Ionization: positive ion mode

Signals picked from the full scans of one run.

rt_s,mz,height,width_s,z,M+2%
344,207.069,1.0e2,7,-,-
344,695.121,5.5e1,3,-,-
347,548.176,1.5e2,7,1,-
347,684.048,8.0e1,6,1,-
347,564.172,5.0e1,7,-,-
347,113.966,4.0e1,34,-,-
347,101.966,3.9e1,19,-,-
349,141.000,3.2e1,10,-,-
350,100.014,5.0e1,43,-,-
351,141.958,4.2e1,16,-,-
352,140.994,5.2e1,12,-,-
352,310.167,5.0e1,10,-,-
352,125.968,3.6e1,8,-,-
353,336.115,3.2e1,10,-,-
355,184.991,5.1e1,10,-,-
356,141.962,4.0e1,5,-,-
357,825.333,5.9e1,6,-,-
357,532.222,4.8e1,3,-,-
359,875.301,7.8e2,4,1,33
359,809.343,2.0e2,4,-,-
359,456.086,1.6e2,6,-,-
359,532.051,1.5e2,6,-,-
359,573.058,8.7e1,5,-,-
359,689.939,8.1e1,7,-,-
359,766.157,6.6e1,6,-,-
359,170.102,5.6e1,6,-,-
359,1030.201,4.6e1,4,-,-
359,458.094,4.0e1,6,-,-
359,693.199,3.7e1,4,-,-
359,361.000,3.3e1,4,-,-
360,398.169,1.5e3,4,1,15
360,534.051,1.3e3,6,1,53
360,138.130,3.0e2,5,1,-
360,237.122,3.0e2,4,-,-
360,454.094,3.0e2,6,-,-
360,238.117,2.7e2,4,-,-
360,451.084,2.7e2,6,-,-
360,218.107,2.6e2,6,-,-
360,538.047,1.9e2,5,-,-
360,478.134,1.3e2,5,-,-
360,371.997,9.9e1,7,-,-
360,691.201,8.9e1,4,-,-
360,687.946,8.5e1,5,-,-
360,202.130,8.2e1,5,-,-
360,292.038,6.9e1,7,-,-
360,414.170,6.8e1,7,-,-
360,252.112,6.3e1,7,-,-
360,373.994,5.6e1,7,-,-
360,795.348,5.2e1,8,-,-
360,540.041,4.2e1,5,-,-
360,362.002,3.9e1,4,-,-
360,1040.627,3.2e1,4,-,-
361,817.231,7.6e1,15,-,-
361,380.162,6.0e1,7,-,-
361,145.054,3.8e1,6,-,-
362,532.056,1.2e2,9,-,-
363,550.047,3.7e1,6,-,-
363,234.100,3.3e1,7,-,-
364,310.176,3.4e1,8,-,-
366,141.000,3.6e1,9,-,-
367,609.197,6.2e1,4,-,-
367,111.020,5.7e1,5,-,-
367,184.989,5.2e1,32,-,-
368,744.067,1.6e2,4,1,-
369,310.171,3.9e1,37,-,-
371,593.194,9.1e1,7,-,-
371,610.222,7.9e1,6,-,-
371,383.036,7.7e1,5,-,-
372,207.068,4.5e2,5,1,-
372,369.122,2.3e2,5,-,-
372,582.017,2.2e2,4,1,55
372,443.057,1.6e2,5,1,-
372,592.188,1.4e2,5,-,-
372,447.140,5.9e1,5,-,-
372,462.132,5.9e1,6,-,-
372,385.031,3.7e1,5,-,-
372,484.082,3.5e1,6,-,-
376,137.967,4.5e1,32,-,-
380,154.970,3.0e1,19,-,-
382,117.963,9.1e1,145,-,-
382,801.242,7.5e1,9,1,-
384,146.065,4.8e1,5,-,-
385,608.195,3.2e1,5,-,-
387,622.205,7.7e2,5,1,16
387,758.086,4.8e2,5,1,-
387,207.068,1.4e2,6,-,-
387,755.070,1.0e2,5,-,-
387,761.087,1.0e2,5,1,-
387,756.080,8.6e1,5,-,-
387,552.021,3.1e1,5,-,-
389,158.965,9.6e1,130,1,-
389,186.963,5.1e1,12,-,-
390,111.020,7.7e1,6,-,-
390,112.017,3.3e1,7,-,-
392,125.968,4.2e1,39,-,-
393,140.955,5.5e1,119,-,-
396,115.967,1.9e2,352,-,-
396,184.991,5.1e1,4,-,-
396,133.977,4.3e1,12,-,-
399,101.968,4.6e1,115,-,-
